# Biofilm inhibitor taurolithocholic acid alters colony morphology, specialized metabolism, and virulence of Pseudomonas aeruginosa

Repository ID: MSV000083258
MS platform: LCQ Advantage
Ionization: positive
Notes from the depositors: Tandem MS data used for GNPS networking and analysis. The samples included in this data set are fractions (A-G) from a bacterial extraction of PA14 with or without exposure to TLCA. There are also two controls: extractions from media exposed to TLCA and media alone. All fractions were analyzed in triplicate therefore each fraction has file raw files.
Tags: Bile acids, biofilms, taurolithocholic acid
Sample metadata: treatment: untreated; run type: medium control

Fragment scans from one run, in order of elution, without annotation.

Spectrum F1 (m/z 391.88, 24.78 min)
148.90 = 982
162.96 = 45
166.60 = 533
180.57 = 64
259.89 = 82
260.53 = 248
277.93 = 47
278.66 = 999

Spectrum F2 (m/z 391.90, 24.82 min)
112.53 = 62
148.87 = 863
162.74 = 40
166.63 = 436
260.34 = 372
278.66 = 999

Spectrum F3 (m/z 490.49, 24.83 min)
244.61 = 111
248.54 = 69
266.62 = 348
280.28 = 113
312.50 = 83
313.47 = 108
350.34 = 209
375.50 = 48
377.98 = 250
378.72 = 999
385.52 = 83
390.21 = 83
406.07 = 47
409.47 = 322
410.17 = 77
418.78 = 80
426.01 = 144
439.77 = 59
440.53 = 119
453.90 = 75
471.85 = 94
473.06 = 45

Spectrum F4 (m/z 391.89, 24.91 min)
112.51 = 44
148.88 = 999
162.77 = 78
166.66 = 497
180.51 = 65
259.51 = 69
260.43 = 363
278.66 = 834

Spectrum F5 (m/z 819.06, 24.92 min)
380.75 = 113
412.63 = 575
432.11 = 154
488.97 = 111
545.44 = 283
549.00 = 322
578.38 = 314
649.13 = 121
666.74 = 75
674.08 = 97
685.26 = 155
703.29 = 94
739.53 = 386
755.05 = 184
769.80 = 156
770.60 = 339
772.36 = 335
773.14 = 116
786.34 = 104
787.69 = 729
817.37 = 266
819.27 = 999

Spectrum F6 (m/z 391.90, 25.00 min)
148.84 = 999
149.73 = 58
162.80 = 49
166.64 = 490
180.62 = 52
259.66 = 68
260.42 = 401
278.63 = 967

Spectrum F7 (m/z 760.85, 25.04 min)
266.70 = 99
268.75 = 89
280.71 = 228
281.89 = 135
282.82 = 181
284.62 = 107
296.66 = 55
297.63 = 86
298.53 = 999
299.51 = 259
300.35 = 385
312.40 = 100
313.80 = 158
314.67 = 136
356.76 = 77
357.73 = 59
358.60 = 215
359.36 = 93
360.41 = 149
415.84 = 63
428.70 = 217
429.78 = 134
430.74 = 407
502.69 = 345
503.71 = 365
504.69 = 899
505.92 = 91
742.75 = 72

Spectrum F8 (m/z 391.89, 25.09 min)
112.45 = 41
148.87 = 999
162.86 = 56
166.66 = 513
259.41 = 49
260.42 = 375
277.95 = 109
278.70 = 867

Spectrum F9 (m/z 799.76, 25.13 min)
441.68 = 345
495.01 = 392
564.88 = 86
591.95 = 166
600.37 = 975
603.88 = 121
604.91 = 395
612.26 = 193
624.52 = 137
673.25 = 425
697.11 = 504
710.29 = 381
767.60 = 516
772.68 = 257
800.13 = 999

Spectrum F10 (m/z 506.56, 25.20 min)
206.80 = 170
231.11 = 41
281.00 = 129
308.28 = 115
310.33 = 126
350.69 = 125
353.59 = 712
368.36 = 474
378.12 = 43
390.41 = 442
412.46 = 179
426.23 = 999
427.92 = 132
450.14 = 349
482.79 = 89
486.67 = 42
487.48 = 104
488.13 = 266
489.78 = 581
492.23 = 404
506.25 = 253

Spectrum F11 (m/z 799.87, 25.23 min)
518.68 = 347
544.72 = 785
619.62 = 488
642.09 = 138
649.72 = 152
655.65 = 129
675.38 = 535
683.43 = 376
688.07 = 259
713.41 = 102
716.17 = 230
718.82 = 308
768.26 = 108
783.28 = 185
784.94 = 241
799.98 = 999

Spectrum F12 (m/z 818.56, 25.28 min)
426.89 = 88
427.85 = 135
494.50 = 220
509.91 = 109
580.56 = 106
623.02 = 527
623.64 = 355
666.84 = 126
674.97 = 95
682.92 = 145
686.84 = 160
689.52 = 278
705.03 = 179
725.45 = 160
735.31 = 100
748.63 = 186
750.30 = 283
759.09 = 377
771.10 = 325
772.13 = 999
786.39 = 88
787.51 = 116
789.93 = 169
795.21 = 150
799.00 = 165
800.49 = 289
801.20 = 50
812.96 = 61

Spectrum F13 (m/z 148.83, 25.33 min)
116.55 = 999
129.68 = 82
134.42 = 218
148.72 = 149

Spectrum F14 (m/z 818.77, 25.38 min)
284.73 = 260
289.84 = 203
412.63 = 221
427.99 = 805
467.45 = 219
483.61 = 119
489.72 = 114
491.03 = 399
492.07 = 308
572.88 = 109
575.42 = 410
584.00 = 358
621.94 = 472
623.14 = 885
634.94 = 742
635.67 = 341
636.57 = 462
638.26 = 999
643.03 = 513
670.60 = 482
702.40 = 635
736.23 = 449
747.78 = 367
749.25 = 256
771.05 = 176
775.18 = 308
782.38 = 809
819.11 = 851

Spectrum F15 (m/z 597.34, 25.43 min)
200.78 = 116
242.52 = 251
249.65 = 226
298.70 = 126
305.58 = 553
353.83 = 184
354.62 = 525
361.66 = 779
368.44 = 173
372.40 = 132
386.41 = 273
410.42 = 126
417.50 = 652
418.20 = 204
454.60 = 122
462.26 = 115
466.58 = 379
480.56 = 143
481.68 = 142
484.92 = 673
497.90 = 142
498.52 = 173
499.33 = 126
541.19 = 999
578.74 = 991
579.82 = 136
595.78 = 147
597.01 = 134

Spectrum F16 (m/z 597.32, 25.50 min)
186.47 = 155
193.47 = 179
242.58 = 202
249.63 = 340
298.50 = 304
305.53 = 400
354.53 = 536
355.71 = 66
361.64 = 734
362.32 = 102
372.11 = 158
386.20 = 203
410.51 = 218
417.70 = 729
448.35 = 65
462.60 = 57
466.65 = 313
480.38 = 112
483.95 = 113
484.80 = 168
485.44 = 135
498.30 = 273
512.82 = 58
541.20 = 999
560.45 = 62
578.99 = 481
579.95 = 82
590.83 = 58

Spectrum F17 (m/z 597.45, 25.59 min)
193.78 = 56
242.27 = 69
249.52 = 166
298.15 = 78
298.98 = 46
305.66 = 269
346.07 = 58
354.53 = 315
355.54 = 53
361.52 = 262
362.16 = 152
372.20 = 121
386.49 = 122
390.90 = 52
391.96 = 50
410.28 = 134
417.60 = 402
418.30 = 96
466.86 = 198
467.80 = 89
480.45 = 140
483.96 = 50
484.99 = 424
498.40 = 342
541.20 = 999
578.92 = 417
579.89 = 223
594.72 = 78

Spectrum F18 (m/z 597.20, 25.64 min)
186.46 = 133
193.47 = 102
242.31 = 138
249.54 = 281
298.42 = 280
305.70 = 844
354.02 = 167
354.72 = 420
361.74 = 704
372.34 = 104
386.16 = 211
410.36 = 314
417.60 = 976
418.24 = 147
440.47 = 87
462.41 = 92
463.20 = 104
466.78 = 456
467.84 = 158
480.53 = 216
484.21 = 243
485.22 = 670
498.29 = 489
499.05 = 135
541.17 = 999
578.93 = 737
579.84 = 297
594.47 = 91

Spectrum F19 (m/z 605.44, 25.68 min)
313.60 = 44
361.90 = 51
369.62 = 114
425.72 = 253
436.85 = 43
482.91 = 49
493.12 = 902
549.21 = 999
594.92 = 389
596.05 = 44

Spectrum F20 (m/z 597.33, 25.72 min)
186.54 = 125
193.44 = 185
242.35 = 83
249.76 = 85
298.50 = 354
305.64 = 678
354.54 = 645
360.89 = 82
361.58 = 787
368.52 = 74
370.86 = 84
372.22 = 100
386.42 = 221
411.09 = 68
417.57 = 734
418.23 = 225
448.20 = 109
466.68 = 370
467.87 = 69
480.61 = 219
484.74 = 298
485.46 = 122
497.65 = 141
498.37 = 452
541.19 = 967
578.96 = 999
579.88 = 106
595.46 = 129

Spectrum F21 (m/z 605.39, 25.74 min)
313.55 = 46
369.61 = 148
410.09 = 53
425.77 = 295
482.81 = 50
493.01 = 606
549.04 = 999
549.67 = 164
594.94 = 289
605.16 = 59

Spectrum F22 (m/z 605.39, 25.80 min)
313.56 = 55
369.63 = 79
425.28 = 125
425.89 = 203
437.07 = 50
493.08 = 527
549.19 = 999
594.92 = 305
595.80 = 60
605.15 = 42

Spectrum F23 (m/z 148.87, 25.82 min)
72.53 = 29
116.30 = 167
120.75 = 26
121.55 = 13
134.29 = 27
148.91 = 999

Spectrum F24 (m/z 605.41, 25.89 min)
369.48 = 77
410.02 = 63
425.00 = 43
425.70 = 201
493.10 = 460
549.12 = 999
594.89 = 173
605.07 = 69

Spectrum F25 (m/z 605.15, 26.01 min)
329.23 = 43
369.57 = 169
409.96 = 68
418.46 = 59
425.61 = 291
436.69 = 45
438.81 = 65
492.98 = 747
549.06 = 999
594.93 = 378
605.08 = 54

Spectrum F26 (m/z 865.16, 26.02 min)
334.58 = 261
348.34 = 64
352.35 = 96
365.90 = 49
366.50 = 76
394.40 = 60
474.91 = 999
488.30 = 44
490.08 = 100
491.16 = 101
492.25 = 354
499.11 = 50
504.45 = 58
505.10 = 105
506.25 = 826
707.02 = 91
865.03 = 462

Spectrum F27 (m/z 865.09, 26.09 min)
316.83 = 60
334.55 = 167
348.52 = 62
352.40 = 134
366.34 = 129
380.45 = 65
394.24 = 43
474.09 = 46
474.92 = 999
490.15 = 53
490.91 = 78
492.12 = 380
501.44 = 56
505.32 = 212
506.28 = 910
865.09 = 573

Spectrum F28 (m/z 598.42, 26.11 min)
305.89 = 147
354.90 = 187
362.08 = 250
386.57 = 42
410.92 = 63
416.96 = 41
417.87 = 233
418.70 = 91
466.88 = 50
485.40 = 199
498.63 = 63
541.68 = 999
578.91 = 98
579.79 = 55
580.98 = 53

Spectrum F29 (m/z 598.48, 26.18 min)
186.57 = 43
243.13 = 42
249.58 = 59
298.20 = 41
305.67 = 130
354.82 = 81
361.45 = 124
362.26 = 277
386.20 = 46
411.02 = 85
417.97 = 395
418.77 = 98
466.97 = 56
468.81 = 52
485.44 = 337
486.45 = 41
540.97 = 104
541.75 = 999
578.91 = 127
579.97 = 179
580.91 = 45
598.30 = 68

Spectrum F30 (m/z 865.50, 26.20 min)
334.61 = 107
348.58 = 46
352.37 = 102
366.03 = 41
380.30 = 42
474.92 = 692
489.59 = 41
490.56 = 104
491.89 = 298
492.61 = 121
504.90 = 126
506.26 = 999

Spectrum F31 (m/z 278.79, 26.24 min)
112.34 = 50
148.89 = 315
166.62 = 999
204.38 = 54
264.81 = 52

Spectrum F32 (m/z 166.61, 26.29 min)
119.87 = 200
120.76 = 56
148.84 = 999
152.55 = 47

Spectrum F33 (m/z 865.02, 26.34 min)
316.85 = 66
333.70 = 41
334.55 = 281
348.62 = 72
352.15 = 90
366.40 = 133
380.55 = 63
394.36 = 66
474.90 = 999
489.46 = 56
490.77 = 112
491.69 = 126
492.34 = 332
504.02 = 111
504.99 = 147
506.25 = 997
865.11 = 356

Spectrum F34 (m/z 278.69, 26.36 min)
148.82 = 334
166.63 = 999
260.78 = 62

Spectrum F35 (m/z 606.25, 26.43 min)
418.71 = 53
425.73 = 154
426.40 = 43
493.20 = 505
549.16 = 999
549.77 = 614
595.03 = 138
595.94 = 43

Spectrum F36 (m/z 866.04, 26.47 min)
316.78 = 64
334.51 = 55
348.47 = 62
352.42 = 118
366.38 = 58
380.16 = 56
381.45 = 45
474.99 = 826
475.93 = 188
486.10 = 43
490.26 = 57
491.34 = 222
492.25 = 349
493.19 = 98
504.15 = 48
505.41 = 148
506.40 = 999
507.50 = 220
866.10 = 373

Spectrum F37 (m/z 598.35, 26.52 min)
186.73 = 55
242.87 = 65
298.65 = 125
305.70 = 324
354.27 = 141
355.03 = 110
355.66 = 42
361.85 = 240
362.54 = 178
390.47 = 43
402.59 = 73
410.64 = 157
417.35 = 119
418.13 = 603
429.57 = 60
466.84 = 162
480.63 = 54
484.55 = 113
485.41 = 452
486.10 = 114
497.83 = 98
499.35 = 84
500.35 = 72
541.51 = 999
542.12 = 297
579.08 = 60
579.88 = 120
580.89 = 68

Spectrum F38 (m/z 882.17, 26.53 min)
266.59 = 11
316.92 = 22
334.74 = 13
352.17 = 7
365.88 = 23
378.51 = 17
379.99 = 20
397.12 = 13
408.75 = 7
410.54 = 15
411.39 = 10
490.76 = 117
491.80 = 61
502.00 = 7
507.08 = 9
508.10 = 33
509.24 = 72
521.11 = 13
522.03 = 57
523.27 = 127
685.44 = 13
707.02 = 160
732.91 = 8
737.72 = 16
751.78 = 18
801.73 = 8
846.50 = 7
882.13 = 999

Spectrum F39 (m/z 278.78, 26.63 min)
112.94 = 73
148.81 = 514
166.62 = 999
180.84 = 70
267.09 = 47

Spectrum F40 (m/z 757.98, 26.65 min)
266.84 = 104
280.94 = 53
298.38 = 999
312.41 = 112
325.43 = 95
357.89 = 81
358.67 = 54
428.73 = 237
502.85 = 310
543.44 = 52
616.29 = 76
618.89 = 43
634.84 = 85
676.09 = 255
677.62 = 77
691.51 = 128
711.09 = 123
727.11 = 58

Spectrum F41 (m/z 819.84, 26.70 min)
280.95 = 251
305.90 = 438
428.59 = 361
447.52 = 626
506.64 = 197
535.08 = 92
560.16 = 711
623.54 = 203
638.16 = 221
726.18 = 239
758.26 = 503
773.85 = 999
800.99 = 230
805.06 = 335

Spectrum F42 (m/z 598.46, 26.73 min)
193.39 = 60
250.18 = 108
298.77 = 123
305.84 = 141
306.67 = 69
354.44 = 105
355.33 = 144
361.95 = 188
362.82 = 53
410.36 = 127
417.96 = 434
418.71 = 67
484.79 = 46
485.57 = 306
498.22 = 88
540.72 = 67
541.60 = 999
542.26 = 77
578.96 = 67
580.05 = 100
580.88 = 66
596.25 = 45

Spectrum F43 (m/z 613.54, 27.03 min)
237.31 = 541
256.57 = 126
281.33 = 412
324.77 = 153
350.49 = 50
354.71 = 259
355.60 = 248
377.08 = 401
386.96 = 185
390.82 = 85
417.97 = 719
454.65 = 104
472.36 = 274
479.81 = 105
490.03 = 118
498.67 = 529
517.41 = 63
574.91 = 999
590.61 = 203
595.14 = 266
608.02 = 159
610.92 = 228

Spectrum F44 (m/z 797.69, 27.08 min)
559.72 = 999
680.69 = 569
745.87 = 959
761.27 = 246

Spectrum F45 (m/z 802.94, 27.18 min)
378.49 = 90
430.44 = 519
563.60 = 156
606.92 = 735
607.85 = 768
622.03 = 999
746.71 = 451
803.16 = 509

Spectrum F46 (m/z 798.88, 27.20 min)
511.53 = 390
603.40 = 780
619.95 = 226
652.79 = 172
687.01 = 224
691.12 = 160
712.82 = 551
722.65 = 58
724.72 = 111
735.10 = 135
738.79 = 554
742.05 = 95
764.07 = 219
792.04 = 999
799.08 = 347

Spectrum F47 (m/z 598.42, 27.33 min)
186.35 = 42
249.91 = 88
298.43 = 60
299.18 = 89
305.53 = 172
306.41 = 92
354.71 = 212
355.69 = 93
361.63 = 227
362.35 = 134
410.38 = 80
411.19 = 54
417.17 = 71
417.92 = 418
418.79 = 169
429.50 = 46
467.01 = 53
467.89 = 52
485.15 = 223
485.84 = 125
498.12 = 83
499.29 = 56
541.42 = 999
542.14 = 414
578.81 = 151
580.05 = 169
580.94 = 60

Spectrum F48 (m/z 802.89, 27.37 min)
607.79 = 825
621.61 = 999
719.16 = 190
731.45 = 106
802.88 = 470

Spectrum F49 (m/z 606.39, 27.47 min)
257.99 = 43
425.77 = 170
493.38 = 399
549.00 = 131
549.66 = 999
594.98 = 86
595.97 = 62

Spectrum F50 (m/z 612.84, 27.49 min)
238.62 = 247
286.30 = 999
299.61 = 161
320.34 = 739
354.57 = 776
355.61 = 498
356.76 = 806
357.47 = 120
377.92 = 75
385.87 = 564
506.27 = 132
507.02 = 115
517.33 = 313
520.02 = 212
532.38 = 273
574.22 = 466
578.75 = 70
594.75 = 151
610.04 = 269
613.15 = 436

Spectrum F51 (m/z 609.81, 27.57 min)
238.75 = 43
266.68 = 68
283.55 = 44
284.63 = 267
298.49 = 124
354.71 = 999
370.87 = 124
386.45 = 226
592.93 = 54
